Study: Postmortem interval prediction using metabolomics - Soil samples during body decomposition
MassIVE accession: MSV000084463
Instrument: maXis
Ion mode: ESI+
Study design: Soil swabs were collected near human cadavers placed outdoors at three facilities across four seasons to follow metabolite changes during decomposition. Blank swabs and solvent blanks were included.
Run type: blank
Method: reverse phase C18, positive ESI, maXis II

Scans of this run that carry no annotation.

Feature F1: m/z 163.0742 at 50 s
mz,intensity
163.0751,999
105.0352,697

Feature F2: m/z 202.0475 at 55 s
mz,intensity
202.0484,999
183.1025,111
167.0499,33

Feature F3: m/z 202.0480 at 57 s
mz,intensity
202.0485,999
185.1193,165
160.9242,129

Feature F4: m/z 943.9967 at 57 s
mz,intensity
585.0947,999
545.9263,952
657.9855,952
681.3691,874
203.0578,858
251.1395,858
303.8943,842
358.2203,842
364.9730,842
901.9891,842

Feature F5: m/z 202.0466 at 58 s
mz,intensity
202.0474,999
178.9836,108
184.0981,104
128.9409,100
177.1669,98

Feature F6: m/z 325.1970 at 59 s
mz,intensity
325.1945,999
191.0525,180
289.1775,140
323.0661,119
283.2534,109
303.1550,106
302.1317,95
265.2437,80
303.0357,61
275.1436,58

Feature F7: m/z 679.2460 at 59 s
mz,intensity
365.1344,999
337.1048,418
366.1377,213
338.1038,193
365.0470,70
339.0478,26

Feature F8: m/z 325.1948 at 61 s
mz,intensity
296.1204,999
200.1886,794
165.1598,764
265.2393,749
191.1788,735
105.0307,720
269.1485,705
323.0210,676
229.1039,647
323.0778,558

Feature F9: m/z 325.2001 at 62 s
mz,intensity
215.0163,999
285.2826,986
196.9856,661
313.0853,621
323.2654,607
277.1497,513
323.1447,446
323.1808,446
146.9842,148

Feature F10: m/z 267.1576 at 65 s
mz,intensity
267.1552,999
249.2157,232
127.1497,220
251.1723,193
263.0508,134
265.2191,122
265.1152,87
196.1317,71
123.1150,47

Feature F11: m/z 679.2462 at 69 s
mz,intensity
365.1331,999
337.1024,596
366.1418,184
338.1081,99
338.0521,39
339.1091,33
163.0695,24
367.1373,21

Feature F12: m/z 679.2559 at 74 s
mz,intensity
365.1334,999
337.1055,650
366.1418,190
338.1066,110
367.1208,43
365.2147,37
239.0901,36
336.9555,35
233.0790,31
365.0409,29

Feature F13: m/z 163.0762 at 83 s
mz,intensity
163.0780,999
105.0342,521
122.0149,146

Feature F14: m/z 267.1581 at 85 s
mz,intensity
109.1037,999
217.0586,618
193.2050,607
167.1021,525
247.0686,525
105.0344,484
249.1226,443
251.1988,381

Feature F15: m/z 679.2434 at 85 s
mz,intensity
365.1342,999
337.0984,653
366.1425,303
338.1213,86
338.0982,63
443.4307,40
338.0561,36
163.0783,33
366.0618,26
367.1429,25

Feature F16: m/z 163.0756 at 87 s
mz,intensity
163.0723,999
105.0371,254
105.0200,147

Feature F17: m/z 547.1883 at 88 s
mz,intensity
337.1038,999
338.1049,177
233.0759,148
338.0720,79
339.1069,60
234.0836,24
261.0875,21
338.0252,21
336.9816,20

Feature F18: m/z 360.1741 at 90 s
mz,intensity
163.0745,999
163.0487,193
164.0788,101
81.0614,93
343.1669,93
315.1110,88
105.0312,87
358.1953,76
211.1691,65
339.2071,57

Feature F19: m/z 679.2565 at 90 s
mz,intensity
365.1350,999
337.1017,415
366.1405,138
338.1092,121
367.1418,42
262.1243,26
367.1125,23
340.0473,22
339.0920,21

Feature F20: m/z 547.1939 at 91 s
mz,intensity
337.1036,999
338.1093,255
233.0817,125
338.0628,37
339.1192,37
234.0733,37

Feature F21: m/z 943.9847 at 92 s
mz,intensity
352.8444,999
334.1218,899
703.4839,885
564.9452,728
789.8794,543
548.8914,528
376.9099,514
801.7418,500
565.9867,485
520.1959,471

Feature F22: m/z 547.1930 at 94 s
mz,intensity
337.1037,999
338.1069,262
233.0747,133
339.1059,43
338.0411,25
337.0086,20

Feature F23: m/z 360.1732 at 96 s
mz,intensity
163.0744,999
105.0249,152
267.2752,124
343.1268,117
164.0674,92
274.9753,74
231.0950,68
343.0653,62
283.0203,36
339.2150,31

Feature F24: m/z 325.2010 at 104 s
mz,intensity
129.0954,999
177.1621,929
235.0938,902
323.0816,902
309.1691,860
309.0430,804
183.0622,791
156.1814,735
323.1879,735
179.1462,680

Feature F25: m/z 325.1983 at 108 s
mz,intensity
325.1992,999
143.1049,244
165.1652,212
265.2435,206
262.0285,190
265.2220,164
267.1288,157
215.0178,154
227.1230,132
268.2639,84

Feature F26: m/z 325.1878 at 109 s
mz,intensity
325.1921,999
199.1654,168
101.0552,138
243.2086,116
295.0171,106
244.0811,101
283.2573,101
153.0450,87
215.0132,79
247.0908,72

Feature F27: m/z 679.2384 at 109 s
mz,intensity
365.1331,999
337.1032,466
366.1333,168
338.1009,109
367.1366,69
365.0565,61
337.0383,31
197.0498,29
339.1088,29
395.1144,26

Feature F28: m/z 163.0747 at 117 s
mz,intensity
163.0713,999
105.0289,102
106.0319,65

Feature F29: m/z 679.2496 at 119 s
mz,intensity
365.1341,999
337.1039,499
366.1392,197
338.1019,105
365.0322,41
339.1069,40
366.0283,32
367.1368,27

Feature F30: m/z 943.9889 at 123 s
mz,intensity
944.0008,999
424.4807,115
632.0820,110
630.9408,98
677.9553,92
657.8754,84
366.9380,75
789.8406,74
283.0226,71
399.9553,71

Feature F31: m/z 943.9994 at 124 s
mz,intensity
944.0005,999
657.9642,104
386.4549,102
902.2353,85
449.9503,78
480.4681,77
616.8105,77
509.9138,75
678.0156,73
921.1540,73

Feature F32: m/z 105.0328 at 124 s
mz,intensity
95.0413,999

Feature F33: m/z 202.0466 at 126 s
mz,intensity
202.0482,999
179.0052,130

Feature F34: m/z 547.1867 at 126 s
mz,intensity
337.1036,999
338.1075,205
233.0813,144
234.0900,40

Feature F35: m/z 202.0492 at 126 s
mz,intensity
202.0488,999
178.9600,171
109.0668,166
179.0088,103

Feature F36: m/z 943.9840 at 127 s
mz,intensity
943.9870,999
365.1303,89
332.7498,59
677.8990,59
619.1260,54
356.9028,53
337.1085,50
941.0103,50
505.9290,49
324.7679,45

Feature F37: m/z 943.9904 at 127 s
mz,intensity
943.9863,999
789.9651,46
721.2321,44
901.8995,41
95.0117,35
337.1057,34
849.1887,33
657.9794,32
902.0052,32
810.9582,31

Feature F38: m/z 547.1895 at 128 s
mz,intensity
337.1024,999
338.1043,139
233.0737,123
339.1089,27
319.9322,24
234.0856,22

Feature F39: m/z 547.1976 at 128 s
mz,intensity
337.1026,999
338.1036,195
233.0793,184
339.1232,29

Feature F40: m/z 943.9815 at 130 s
mz,intensity
943.9942,999
337.0936,125
411.9526,125
313.9585,95
261.1106,89
217.0584,84
769.9144,84
216.0085,81
453.1557,81
902.0127,78

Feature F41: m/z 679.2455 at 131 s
mz,intensity
365.1349,999
337.1030,498
366.1376,233
338.1024,149
367.1159,27

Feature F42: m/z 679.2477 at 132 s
mz,intensity
365.1324,999
337.1020,491
366.1339,249
338.1111,111
337.0481,70
365.0575,59
243.0887,28
367.0036,24
367.1411,23
381.0431,21

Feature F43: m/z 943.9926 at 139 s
mz,intensity
943.9843,999
663.3820,61
337.0879,49
658.9782,45
816.5767,36
598.9518,35
895.8783,34
657.9519,31
609.2994,30
767.9518,30

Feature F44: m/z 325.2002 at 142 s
mz,intensity
185.1478,999
323.1782,848
121.1003,787
192.1532,787
323.1350,787
265.1324,772
299.0264,681
101.0642,605
249.0406,500
261.0256,469

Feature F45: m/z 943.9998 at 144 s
mz,intensity
943.9866,999
480.9797,111
451.4980,95
928.7970,77
635.2644,75
188.0091,70
677.6586,70
684.9810,69
233.0811,64
423.9643,60

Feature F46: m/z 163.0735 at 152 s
mz,intensity
163.0715,999
106.0383,183
105.0235,138

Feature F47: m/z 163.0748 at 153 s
mz,intensity
163.0729,999
105.0287,288
106.0366,117
105.0064,111
91.0564,103

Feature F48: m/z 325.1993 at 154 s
mz,intensity
325.2022,999
265.2520,186
105.0349,161
320.2221,114
248.2375,110
307.1276,110
301.0881,102
323.1531,102
315.1183,72
303.0277,55

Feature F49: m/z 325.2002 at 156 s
mz,intensity
325.1955,999
285.0707,167
265.2599,126
248.2485,119
296.1310,117
267.0550,112
307.0773,110
283.2560,105
280.9221,91
247.2311,88

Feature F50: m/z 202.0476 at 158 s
mz,intensity
202.0485,999
169.1148,250
88.0275,196

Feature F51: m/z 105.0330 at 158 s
mz,intensity
105.0357,999
105.0012,199
105.0731,126

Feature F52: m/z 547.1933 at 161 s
mz,intensity
337.1046,999
338.1086,238
233.0760,139
339.1171,33
234.0777,23

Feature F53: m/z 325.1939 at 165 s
mz,intensity
325.1947,999
181.0471,106
267.1196,100
294.9443,98
265.0415,95
269.1391,86
241.0758,83
172.9593,79
283.2720,74
322.9445,67

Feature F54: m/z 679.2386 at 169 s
mz,intensity
365.1336,999
337.1060,524
366.1331,144
338.1015,101
367.1362,77
364.9882,29
365.0446,28
337.0238,22

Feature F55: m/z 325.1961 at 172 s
mz,intensity
325.1955,999
283.2537,227
285.2808,177
265.2361,175
209.1899,156
265.2617,154
248.2479,142
212.0110,126
266.2486,124
267.2297,119

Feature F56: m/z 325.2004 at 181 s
mz,intensity
325.1986,999
177.1310,129
265.2486,126
193.1067,106
281.0463,106
245.1541,95
307.2484,78
247.2508,74
285.2553,70
301.0881,49

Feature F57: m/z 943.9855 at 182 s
mz,intensity
943.9987,999
545.9594,75
902.8926,74
480.4831,72
622.8499,72
517.2495,68
420.9376,55
724.8129,54
940.6389,54
261.1120,52

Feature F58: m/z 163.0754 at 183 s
mz,intensity
163.0775,999
105.0324,342
139.9822,189

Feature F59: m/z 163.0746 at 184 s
mz,intensity
163.0779,999
105.0361,145
116.9435,142

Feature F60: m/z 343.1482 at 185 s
mz,intensity
163.0748,999
164.0795,216
105.0337,105
163.0212,40
106.0337,35
297.0727,33
331.2169,28
164.9264,27
300.2050,24

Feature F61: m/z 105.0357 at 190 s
mz,intensity
105.0346,999
105.0616,136

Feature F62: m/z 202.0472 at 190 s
mz,intensity
202.0480,999
97.0639,114
174.0339,89

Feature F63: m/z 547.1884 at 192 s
mz,intensity
337.1042,999
338.1061,207
233.0773,130
338.0523,33
234.0798,23
337.0028,22

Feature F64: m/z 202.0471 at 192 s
mz,intensity
202.0457,999
162.0112,98
163.0062,83

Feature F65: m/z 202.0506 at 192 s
mz,intensity
183.1340,999
106.0415,979

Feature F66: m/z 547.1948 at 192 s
mz,intensity
337.1021,999
338.1052,178
233.0713,102
336.9987,27
339.1138,27
202.9514,26
339.0831,21

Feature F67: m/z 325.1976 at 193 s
mz,intensity
325.1956,999
247.2383,215
283.0702,177
125.0994,157
212.0089,147
277.8173,132
225.1884,119
287.0689,76
308.2397,76
173.9847,51

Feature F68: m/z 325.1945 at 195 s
mz,intensity
325.1969,999
309.2219,247
215.0556,139
285.2741,137
224.1813,129
107.9637,113
266.2458,111
265.2585,109
139.0754,94
173.1203,92

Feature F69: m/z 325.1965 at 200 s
mz,intensity
325.1985,999
185.1580,119
197.0141,101
249.0446,91
269.1133,88
193.1449,68
275.0289,68
265.2522,49

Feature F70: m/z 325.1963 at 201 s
mz,intensity
325.1935,999
267.1814,108
309.2248,102
323.2352,83
303.0266,82
131.1087,80
167.1393,76
284.2686,73
323.1748,52
227.1942,50

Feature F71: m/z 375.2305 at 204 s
mz,intensity
375.2341,999
373.0897,123
233.0826,109
346.8871,106
260.9999,94
240.0746,88
273.0710,82
149.0645,72
217.0817,71
327.0402,70

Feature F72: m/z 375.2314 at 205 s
mz,intensity
375.2328,999
341.2321,114
331.2100,104
359.1582,87
325.1045,77
157.1130,73
275.8193,67
317.1737,67
334.1280,60
357.0986,58

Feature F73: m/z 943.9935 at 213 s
mz,intensity
944.0054,999
337.1057,43
470.9030,41
303.9620,41
265.1491,38
867.8539,38
611.2100,29
886.7377,29
910.0189,29
365.1363,28

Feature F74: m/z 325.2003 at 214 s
mz,intensity
325.1998,999
283.2441,410
289.0053,237
267.0267,190
99.1147,169
199.9825,169
323.0889,169
247.2395,162
306.0201,162
282.2574,147

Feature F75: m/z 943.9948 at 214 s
mz,intensity
943.9838,999
545.8694,42
337.0860,39
549.9338,35
921.9219,35
472.1157,29
661.3137,27
628.8494,26
560.7961,23
585.0761,23

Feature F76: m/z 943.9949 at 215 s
mz,intensity
943.9984,999
337.1081,90
904.0659,46
487.1364,36
365.1288,30
417.0826,28
430.9676,27
450.1514,27
691.1940,27
717.0318,26

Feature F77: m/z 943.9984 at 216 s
mz,intensity
944.0058,999
95.0449,71
341.9359,67
467.1234,51
337.0981,45
503.1897,44
514.2693,43
614.9547,42
849.9989,41
435.4649,37

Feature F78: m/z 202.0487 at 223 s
mz,intensity
161.0993,999
140.9194,204

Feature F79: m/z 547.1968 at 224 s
mz,intensity
337.1027,999
338.1024,211
233.0802,158
339.1006,38
340.1020,22

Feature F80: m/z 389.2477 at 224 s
mz,intensity
389.2488,999
387.2350,299
342.2435,51
167.0140,39
348.9876,38
234.0587,30
387.0850,26
387.4241,24
321.1778,21

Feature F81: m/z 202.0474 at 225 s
mz,intensity
202.0453,999
179.0161,100
141.0914,90
179.0007,69
164.8767,67

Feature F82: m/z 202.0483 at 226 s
mz,intensity
202.0451,999
87.0278,77
176.9644,43

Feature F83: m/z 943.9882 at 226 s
mz,intensity
943.9952,999
181.1297,86
169.1048,81
239.1324,71
233.1277,64
518.2932,64
365.1162,59
475.3020,59
501.1420,56
453.9492,54

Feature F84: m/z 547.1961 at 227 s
mz,intensity
337.1037,999
233.0784,168
338.1011,142

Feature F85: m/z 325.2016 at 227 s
mz,intensity
132.9974,999
269.1342,906
199.1856,537
300.1069,518
323.2843,351
323.1485,296

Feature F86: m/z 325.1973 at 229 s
mz,intensity
325.1941,999
275.0870,176
163.1519,163
284.0771,144
285.2744,138
323.0959,138
305.0253,129
88.1038,125
269.1411,125
167.0957,108

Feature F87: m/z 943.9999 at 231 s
mz,intensity
943.9917,999
337.0998,55
568.2368,44
632.3909,43
381.1156,40
895.2377,39
940.9833,34
597.5608,33
505.0641,32
296.1698,30

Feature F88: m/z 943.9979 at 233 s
mz,intensity
943.9908,999
287.0347,119
337.1066,116
157.0926,86
641.3267,67
498.8812,64
665.0294,64
831.3702,64
507.7255,59
531.3057,52

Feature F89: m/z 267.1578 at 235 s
mz,intensity
159.0827,999
233.0594,966
261.0683,932
95.0785,799
256.8820,633
196.7848,400
257.2345,300
257.7393,300

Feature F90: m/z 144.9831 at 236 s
mz,intensity
144.9810,999
121.9645,649
122.9702,148

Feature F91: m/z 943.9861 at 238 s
mz,intensity
943.9868,999
158.0874,64
517.0479,59
337.1157,41
391.7577,39
452.9190,39
457.0101,39
262.8908,38
442.9581,37
302.8756,36

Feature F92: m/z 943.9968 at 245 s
mz,intensity
944.0029,999
337.0785,122
427.0479,69
250.8919,67
392.0631,67
657.9344,59
382.8491,52
695.7375,51
628.7010,50
365.1096,46

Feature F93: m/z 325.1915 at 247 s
mz,intensity
191.1583,999
275.0948,796
323.0758,796
187.1540,765
127.1133,749
214.0103,734
248.2283,718
300.9214,671
283.2501,656
323.1740,656

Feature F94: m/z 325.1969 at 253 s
mz,intensity
325.2000,999
285.2850,279
139.0835,209
160.9860,194
300.1344,188
213.1641,159
108.0081,156
247.2196,153
173.9927,150
227.1975,115

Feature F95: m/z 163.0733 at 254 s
mz,intensity
163.0721,999
105.0346,257

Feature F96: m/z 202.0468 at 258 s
mz,intensity
183.1667,999
187.1365,951
117.0978,887
127.0722,697
123.1101,682
94.8609,285

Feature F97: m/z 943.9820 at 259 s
mz,intensity
943.9879,999
271.0451,113
337.0590,105
333.1701,97
336.8816,97
703.0241,95
786.9308,75
501.0814,74
509.2560,70
518.9456,69

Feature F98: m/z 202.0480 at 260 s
mz,intensity
202.0479,999
155.0725,145

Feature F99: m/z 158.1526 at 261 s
mz,intensity
158.1553,999
157.0839,134
158.1266,77
158.0227,66
158.0916,27

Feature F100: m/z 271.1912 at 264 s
mz,intensity
229.9925,999
150.0976,713
210.1249,532
209.0538,441
236.9830,195

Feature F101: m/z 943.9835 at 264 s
mz,intensity
366.1290,999
171.1163,968
389.0555,734
483.0875,718
565.8726,687
337.0872,671
287.0497,656
261.1022,640
485.8866,609
544.0183,609

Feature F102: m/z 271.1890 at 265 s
mz,intensity
271.1893,999
211.1959,103
213.0039,99
154.1318,94
224.1734,86
230.8871,84
268.9139,73
229.2219,65
224.9115,27

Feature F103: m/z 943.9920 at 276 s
mz,intensity
944.0013,999
368.9853,177
231.0993,129
171.1164,127
940.8483,105
211.1340,94
439.2207,80
629.1008,78
702.4477,78
364.8694,70

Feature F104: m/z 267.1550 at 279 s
mz,intensity
149.0574,999
200.9619,948
181.0368,756
154.9399,653
252.1832,525
251.1542,512
117.0930,487
109.0164,307

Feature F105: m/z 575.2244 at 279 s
mz,intensity
365.1379,999
337.0980,864
261.1060,467
366.1355,280
338.0992,198
261.0478,111
337.0347,102
366.0943,102
233.0709,78
262.1088,60

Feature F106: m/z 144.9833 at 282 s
mz,intensity
121.9665,999
104.0685,123
123.9668,123

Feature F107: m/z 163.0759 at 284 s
mz,intensity
163.0728,999
105.0349,662
105.0042,118
140.0122,97
131.0376,90

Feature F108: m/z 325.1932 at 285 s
mz,intensity
260.9705,999
213.1862,868
277.0373,840
239.1297,810
95.0899,782
213.0864,782
300.9108,767
274.9207,724
287.1374,608
268.2585,579

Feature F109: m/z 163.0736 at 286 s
mz,intensity
163.0712,999
105.0156,423
105.0360,349

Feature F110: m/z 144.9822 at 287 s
mz,intensity
144.9792,999
121.9642,860
123.9712,155

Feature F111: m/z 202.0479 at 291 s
mz,intensity
202.0515,999
185.0952,108
145.9122,59

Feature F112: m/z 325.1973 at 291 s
mz,intensity
297.8651,999
183.1036,714
261.0880,678
237.9867,500
107.0547,339

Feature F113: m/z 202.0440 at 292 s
mz,intensity
202.0443,999
128.1089,126
87.0228,118

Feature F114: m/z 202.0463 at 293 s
mz,intensity
202.0468,999
183.1009,118
155.1117,92
136.1193,56

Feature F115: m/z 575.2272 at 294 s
mz,intensity
337.1023,999
365.1338,786
261.0992,318
366.1300,224
338.1049,164
233.0711,78
367.1305,61
337.0359,49
339.1049,48
127.0510,33

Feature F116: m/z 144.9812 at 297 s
mz,intensity
144.9804,999
121.9667,440
122.0049,154

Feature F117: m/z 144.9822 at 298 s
mz,intensity
121.9679,999
144.9851,618
121.9477,283
122.0090,210
131.9624,150

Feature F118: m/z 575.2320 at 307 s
mz,intensity
337.1052,999
365.1362,968
261.1094,486
366.1400,242
338.1019,239
233.0770,198
339.1033,94
261.0648,75
262.0631,71
262.1152,70
